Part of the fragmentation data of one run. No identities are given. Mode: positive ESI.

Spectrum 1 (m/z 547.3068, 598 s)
dominant (over 50%)	479.3228, 547.3110
major (15 to 50%)	480.3242, 544.3830, 545.3650
minor (4 to 15%)	255.2284, 483.2515, 506.3256, 541.9288, 545.0100

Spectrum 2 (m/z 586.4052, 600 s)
dominant (over 50%)	586.4072
minor (4 to 15%)	81.0696, 90.9800, 176.0764, 190.0271, 233.0274, 534.0150, 583.3994, 584.3904, 584.4386

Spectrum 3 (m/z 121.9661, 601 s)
dominant (over 50%)	121.9657, 122.0701, 122.0963
major (15 to 50%)	121.0578
minor (4 to 15%)	120.9846, 121.0765

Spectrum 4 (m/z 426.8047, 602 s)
dominant (over 50%)	90.9770, 165.0964, 424.2167, 424.4512
major (15 to 50%)	172.1671, 189.0424, 226.9530, 258.8706, 259.8958, 280.0663

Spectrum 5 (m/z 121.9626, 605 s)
dominant (over 50%)	103.9542

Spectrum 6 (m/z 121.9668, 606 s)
dominant (over 50%)	121.9657
minor (4 to 15%)	82.0659

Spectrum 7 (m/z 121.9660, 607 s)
dominant (over 50%)	121.9669
minor (4 to 15%)	95.0604

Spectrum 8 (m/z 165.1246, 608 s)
dominant (over 50%)	124.0861
minor (4 to 15%)	83.0616, 89.9235, 125.0832, 148.0904

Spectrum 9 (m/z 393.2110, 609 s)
dominant (over 50%)	393.2077
major (15 to 50%)	90.9759, 158.9652, 226.9574, 391.2315
minor (4 to 15%)	145.0293, 195.1179, 226.1848, 265.0701, 327.2502

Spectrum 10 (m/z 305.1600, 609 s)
dominant (over 50%)	305.1566
major (15 to 50%)	212.2361
minor (4 to 15%)	80.0471, 91.0523, 147.0121, 168.0387, 190.0194, 259.0046, 302.1481, 303.1367

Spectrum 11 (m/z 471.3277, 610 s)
dominant (over 50%)	471.3288
minor (4 to 15%)	87.9784, 90.9781, 147.0144, 216.9226, 226.1086, 297.0710, 304.9926, 335.2188, 422.8016

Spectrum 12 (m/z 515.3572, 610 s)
dominant (over 50%)	515.3554
major (15 to 50%)	513.3851
minor (4 to 15%)	83.0592, 90.9745, 163.0015, 216.9175, 233.0698, 255.1436, 478.4893, 512.4549

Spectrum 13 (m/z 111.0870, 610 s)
dominant (over 50%)	109.0756

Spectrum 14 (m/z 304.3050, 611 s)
dominant (over 50%)	80.0464, 168.0381, 190.0209
major (15 to 50%)	87.9780, 91.0527, 95.8610, 105.0054, 151.0179, 153.9246, 212.2349

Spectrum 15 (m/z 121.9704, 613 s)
dominant (over 50%)	121.9664, 122.0741, 122.0927
major (15 to 50%)	121.0792

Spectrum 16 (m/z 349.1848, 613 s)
dominant (over 50%)	349.1833
minor (4 to 15%)	147.0132, 151.0926, 181.0757, 182.1022, 223.0217, 237.1069, 334.1122, 347.1510, 347.1813

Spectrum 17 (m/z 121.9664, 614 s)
dominant (over 50%)	121.9667
major (15 to 50%)	121.0742, 122.0717, 122.0942

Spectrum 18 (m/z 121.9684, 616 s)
dominant (over 50%)	121.9675
major (15 to 50%)	122.0963
minor (4 to 15%)	120.9887, 121.0838, 122.0715

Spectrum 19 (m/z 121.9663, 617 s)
dominant (over 50%)	121.9650
major (15 to 50%)	80.0506

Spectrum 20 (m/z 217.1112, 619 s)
dominant (over 50%)	80.9470
major (15 to 50%)	82.9450, 90.9764, 159.0959, 175.0896, 176.0834, 176.1142, 194.0241, 204.1318

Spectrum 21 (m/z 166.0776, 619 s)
dominant (over 50%)	124.0876
minor (4 to 15%)	125.0740, 148.0906

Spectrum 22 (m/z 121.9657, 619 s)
dominant (over 50%)	121.9661
minor (4 to 15%)	105.0459, 106.0503

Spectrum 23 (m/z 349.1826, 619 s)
dominant (over 50%)	349.1821
minor (4 to 15%)	89.0590, 89.9888, 118.0869, 214.0506, 281.1346, 305.1748, 334.1371, 347.1765, 347.2227

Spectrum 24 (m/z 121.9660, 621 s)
dominant (over 50%)	121.9661
major (15 to 50%)	122.0972
minor (4 to 15%)	122.0752

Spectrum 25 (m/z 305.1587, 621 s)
dominant (over 50%)	305.1588
major (15 to 50%)	190.0223
minor (4 to 15%)	91.0551, 104.0106, 151.0103, 155.9644, 168.0372, 170.0329, 212.2362, 303.1426

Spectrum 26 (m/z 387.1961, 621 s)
dominant (over 50%)	387.1974
major (15 to 50%)	385.2582, 385.2991
minor (4 to 15%)	87.9759, 89.0600, 130.9722, 216.9324, 260.0095, 341.1976, 347.0034

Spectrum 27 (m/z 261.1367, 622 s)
dominant (over 50%)	101.8910, 121.0628, 131.0608, 158.9635, 162.1002, 192.9048, 220.1364

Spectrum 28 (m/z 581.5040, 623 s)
dominant (over 50%)	456.4191, 581.4982
minor (4 to 15%)	98.9795, 160.0725, 233.0170, 438.4150, 445.1439, 457.4286, 479.3296, 512.6515

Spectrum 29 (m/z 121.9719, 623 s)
dominant (over 50%)	82.0655, 95.0608, 105.0457

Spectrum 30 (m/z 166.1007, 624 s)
dominant (over 50%)	124.0871, 166.0977
minor (4 to 15%)	83.0597, 122.0944, 125.0706, 125.0868
trace (up to 4%)	149.0724, 149.0906

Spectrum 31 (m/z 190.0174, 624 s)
dominant (over 50%)	104.0086
major (15 to 50%)	87.9767, 132.0812
minor (4 to 15%)	106.9050, 122.0167, 145.0734, 147.0164, 147.0517, 148.0884, 181.0012

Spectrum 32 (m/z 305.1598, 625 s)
dominant (over 50%)	305.1579
minor (4 to 15%)	168.0376, 190.0195, 212.2366
trace (up to 4%)	91.0530, 146.0599, 147.0164, 155.9624, 263.2018, 303.1403

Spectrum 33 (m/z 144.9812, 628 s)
dominant (over 50%)	121.9666
major (15 to 50%)	131.9607, 144.9827

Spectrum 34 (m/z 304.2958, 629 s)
dominant (over 50%)	168.0389, 190.0206
major (15 to 50%)	80.0479, 151.0115, 168.9935, 170.0314, 212.2352, 227.1557, 258.0068, 302.1541

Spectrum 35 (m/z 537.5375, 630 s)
dominant (over 50%)	282.2810, 537.5385
major (15 to 50%)	281.2959, 283.2842, 299.3090
minor (4 to 15%)	300.3072, 479.3311

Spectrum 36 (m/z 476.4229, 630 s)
dominant (over 50%)	476.4276
minor (4 to 15%)	124.9368, 134.0127, 242.9304, 271.9771, 310.0936, 311.1380, 360.9154, 474.3148, 474.4079

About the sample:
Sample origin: Homo sapiens
Acquired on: maXis impact HD
Material: stool (fecal swab)
Method: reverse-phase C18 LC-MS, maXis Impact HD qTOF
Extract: 90% ethanol-water
Study: American Gut Phase 1 - Metabolomics
MassIVE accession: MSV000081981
